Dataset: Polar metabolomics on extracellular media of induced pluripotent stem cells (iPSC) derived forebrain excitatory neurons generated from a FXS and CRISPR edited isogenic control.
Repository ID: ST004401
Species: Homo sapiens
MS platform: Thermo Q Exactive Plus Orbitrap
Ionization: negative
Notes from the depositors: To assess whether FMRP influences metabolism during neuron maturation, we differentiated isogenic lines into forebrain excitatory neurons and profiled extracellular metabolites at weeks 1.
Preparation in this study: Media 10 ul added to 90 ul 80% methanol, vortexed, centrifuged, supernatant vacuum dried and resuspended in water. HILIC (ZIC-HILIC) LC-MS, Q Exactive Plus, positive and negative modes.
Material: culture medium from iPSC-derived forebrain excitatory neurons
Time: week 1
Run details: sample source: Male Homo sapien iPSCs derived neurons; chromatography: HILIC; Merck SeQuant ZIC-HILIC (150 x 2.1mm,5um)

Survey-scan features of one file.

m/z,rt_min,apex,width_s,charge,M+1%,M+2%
106.040,2.38,1.1e7,6,-,-,-
867.226,2.38,6.5e5,7,1,38,-
797.183,2.38,4.6e5,7,-,-,-
398.087,2.38,2.3e7,7,1,15,2
228.160,2.41,6.4e5,6,1,11,-
123.055,2.43,8.0e5,170,-,-,-
285.126,2.43,8.7e5,5,1,15,-
129.055,2.45,2.0e7,7,1,7,-
107.035,2.45,6.4e6,43,-,-,-
132.056,2.45,3.3e6,14,-,-,-
160.896,2.45,1.7e6,4,-,-,-
115.075,2.45,1.2e6,7,-,-,-
118.040,2.45,1.1e6,24,-,-,-
130.040,2.45,1.1e6,24,-,-,-
92.024,2.45,1.1e6,17,-,-,-
133.051,2.45,1.1e6,32,1,7,-
213.963,2.45,6.7e5,9,1,7,-
183.067,2.45,3.4e5,182,-,-,-
160.062,2.45,2.6e5,37,-,-,-
117.020,2.45,2.6e5,13,-,-,-
242.566,2.46,3.0e5,6,2,21,-
162.893,2.48,2.5e6,6,-,-,-
486.140,2.48,8.0e5,6,1,20,3
93.033,2.52,5.7e5,19,-,-,-
116.906,2.55,1.4e7,11,1,1,100
120.900,2.55,4.7e6,13,1,1,12
162.893,2.55,4.2e6,9,1,2,34
134.046,2.55,1.5e6,43,-,-,-
222.897,2.55,3.5e5,13,-,-,-
224.894,2.55,3.5e5,13,-,-,-
135.044,2.57,1.5e6,22,-,-,-
400.092,2.60,5.9e5,45,-,-,-
498.013,2.60,4.1e5,45,1,26,8
798.186,2.62,4.2e5,40,1,29,-
180.033,2.62,3.4e5,22,-,-,-
399.091,2.62,3.8e6,45,-,-,-
398.087,2.67,2.5e7,45,-,-,-
797.184,2.67,1.3e6,37,-,-,-
420.069,2.72,3.7e5,55,-,-,-
204.089,2.74,2.0e6,64,1,10,-
132.056,2.76,2.5e6,14,-,-,-
80.964,2.79,4.7e5,17,-,-,-
130.040,2.86,1.3e6,19,-,-,-
106.040,2.88,1.4e7,16,1,6,-
132.056,2.88,3.5e6,13,-,-,-
115.039,2.88,1.4e6,20,1,5,8
92.024,2.88,1.1e6,30,-,-,-
117.020,2.88,2.8e5,6,-,-,-
222.099,3.00,7.7e5,16,1,11,-
194.104,3.00,5.6e5,17,1,10,-
93.033,3.00,5.5e5,32,-,-,-
101.060,3.10,3.5e5,66,-,-,-
106.040,3.15,1.4e7,7,1,6,-
107.035,3.15,6.8e6,29,-,-,-
83.024,3.15,3.5e6,73,1,3,-
82.945,3.15,3.2e6,6,-,-,-
468.129,3.15,3.0e6,3,1,20,4
132.056,3.15,3.0e6,16,-,-,-
120.056,3.15,1.2e6,22,-,-,-
82.028,3.15,1.2e6,69,1,4,8
130.040,3.15,1.2e6,17,-,-,-
133.051,3.15,1.1e6,29,-,-,-
136.051,3.15,9.5e5,14,-,-,-
81.044,3.15,7.5e5,163,-,-,-
98.023,3.15,3.8e5,231,-,-,-
135.011,3.19,4.8e5,16,-,-,-
121.028,3.22,3.4e5,40,-,-,-
353.049,3.22,6.9e6,16,1,21,3
93.033,3.24,5.4e5,10,-,-,-
126.935,3.27,2.3e7,13,1,2,67
84.942,3.27,5.7e6,10,1,1,17
130.929,3.27,2.8e6,9,-,-,-
121.040,3.27,6.1e5,16,-,-,-
355.045,3.27,3.0e5,14,-,-,-
188.092,3.29,4.2e5,26,-,-,-
82.945,3.31,8.0e6,9,-,-,-
84.942,3.34,5.2e6,7,-,-,-
132.056,3.36,2.8e6,6,-,-,-
121.040,3.36,5.5e5,38,-,-,-
93.033,3.41,5.7e5,138,-,-,-
106.040,3.43,1.2e7,4,-,-,-
339.113,3.43,3.4e5,19,1,22,-
132.056,3.46,2.8e6,7,-,-,-
109.039,3.46,2.6e6,15,-,-,-
118.040,3.46,1.5e6,133,1,6,-
133.051,3.46,1.3e6,124,-,-,-
120.056,3.46,1.2e6,16,-,-,-
149.046,3.46,5.5e5,199,-,-,-
166.053,3.51,1.2e6,48,-,-,-
106.040,3.60,1.1e7,9,-,-,-
210.078,3.60,4.3e5,182,1,12,-
87.044,3.63,3.9e6,12,1,5,-
87.044,3.68,4.4e6,16,-,-,-
107.035,3.70,7.0e6,23,-,-,-
132.056,3.70,3.3e6,77,-,-,-
134.035,3.70,1.2e6,160,-,-,-
92.024,3.70,1.1e6,96,1,5,-
137.035,3.70,6.0e5,26,1,7,-
86.023,3.70,4.0e5,68,-,-,-
80.964,3.75,4.5e5,136,-,-,-
106.040,3.77,1.4e7,7,-,-,-
109.039,3.77,2.8e6,72,-,-,-
91.029,3.77,2.0e6,176,-,-,-
120.056,3.77,1.4e6,95,-,-,-
130.040,3.77,1.3e6,103,-,-,-
105.045,3.77,1.1e6,159,-,-,-
136.051,3.77,1.1e6,113,-,-,-
95.024,3.77,5.5e5,176,-,-,-
216.089,3.77,4.1e5,163,-,-,-
133.991,3.77,3.4e5,14,-,-,-
168.066,3.80,2.7e6,17,1,9,-
150.055,3.80,6.6e5,16,1,10,-
166.061,3.84,2.7e5,163,-,-,-
174.076,3.87,9.2e5,25,1,7,-
468.129,3.92,3.6e5,4,1,20,-
398.087,3.92,2.8e5,4,-,-,-
107.035,4.04,6.0e6,20,-,-,-
166.053,4.11,1.2e6,35,-,-,-
94.979,4.18,8.1e5,127,-,-,-
134.046,4.26,9.2e5,64,-,-,-
106.040,4.28,1.1e7,28,-,-,-
107.035,4.28,5.6e6,23,-,-,-
87.007,4.30,1.5e6,17,1,4,-
92.974,4.33,5.5e6,9,1,3,38
220.101,4.35,4.7e5,19,1,15,-
92.974,4.40,4.9e6,9,-,-,-
94.979,4.40,8.5e5,7,-,-,-
398.087,4.43,3.9e5,6,-,-,-
468.129,4.43,3.8e5,3,1,18,-
106.040,4.45,1.0e7,33,-,-,-
114.055,4.47,7.7e5,40,-,-,-
82.029,4.52,1.0e6,71,-,-,-
218.103,4.55,2.1e6,29,1,10,-
468.129,4.65,9.3e5,6,1,20,-
398.087,4.65,5.0e5,6,-,-,-
82.953,4.67,2.9e5,13,-,-,-
147.044,4.76,7.9e5,6,-,-,-
130.086,4.83,5.4e5,131,-,-,-
164.063,4.83,3.0e5,14,-,-,-
165.074,4.86,7.4e6,7,-,-,-
147.044,4.86,3.6e6,7,-,-,-
243.062,4.86,3.7e5,13,1,9,-
134.046,4.88,7.1e5,7,-,-,-
107.035,4.91,7.3e6,24,-,-,-
148.051,4.91,1.6e6,54,-,-,-
180.066,4.91,9.4e5,16,-,-,-
150.066,4.91,8.7e5,46,-,-,-
202.073,4.91,5.6e5,116,-,-,-
214.073,4.91,4.7e5,21,-,-,-
212.094,4.91,3.6e5,23,-,-,-
201.078,4.91,3.5e5,134,-,-,-
196.062,4.91,3.4e5,30,-,-,-
228.089,4.91,3.1e5,4,-,-,-
204.064,4.91,2.7e5,26,-,-,-
166.075,4.91,2.7e5,14,-,-,-
326.125,4.91,2.2e6,14,1,15,-
282.135,4.91,4.2e5,14,1,13,-
408.142,4.91,4.1e5,13,1,22,3
164.071,4.93,8.7e7,14,-,-,-
237.124,4.93,1.1e6,29,1,14,-
351.133,4.93,1.0e6,18,1,18,2
169.097,4.93,5.0e5,30,-,-,-
170.091,4.93,4.7e5,14,-,-,-
148.048,4.93,4.5e5,14,-,-,-
206.082,4.93,4.5e5,16,-,-,-
165.068,4.93,4.1e5,14,-,-,-
166.078,4.93,3.2e5,14,-,-,-
416.098,4.93,3.0e5,29,1,16,-
249.049,4.95,4.0e5,25,-,-,-
170.996,4.95,3.0e5,33,-,-,-
134.046,4.98,6.6e5,19,-,-,-
164.079,4.98,4.1e5,10,-,-,-
89.023,5.05,3.1e6,6,-,-,-
328.046,5.07,1.2e6,17,1,12,-
292.141,5.12,4.3e5,23,1,16,2
166.053,5.14,9.8e5,9,-,-,-
135.030,5.14,5.9e5,17,-,-,-
89.023,5.17,1.8e7,10,-,-,-
106.040,5.19,7.3e6,10,-,-,-
136.051,5.19,5.2e5,6,-,-,-
89.023,5.29,2.0e7,7,1,3,-
166.053,5.29,1.0e6,17,-,-,-
76.969,5.31,3.5e5,94,-,-,-
146.965,5.36,1.2e6,10,-,-,-
134.046,5.38,4.9e5,6,-,-,-
209.949,5.41,1.0e6,6,-,-,-
322.069,5.41,6.4e5,6,1,8,6
188.092,5.41,2.6e5,21,-,-,-
468.129,5.41,5.8e5,6,-,-,-
133.051,5.46,8.3e5,6,-,-,-
107.035,5.48,7.9e6,32,-,-,-
136.051,5.48,7.0e5,16,1,6,-
76.969,5.48,3.0e5,6,-,-,-
132.056,5.50,3.5e6,36,-,-,-
91.029,5.50,1.1e6,27,-,-,-
128.034,5.50,1.1e6,6,-,-,-
130.040,5.50,1.0e6,7,-,-,-
196.072,5.50,2.8e5,18,-,-,-
106.040,5.57,1.7e7,20,1,6,-
145.051,5.57,4.3e6,21,-,-,-
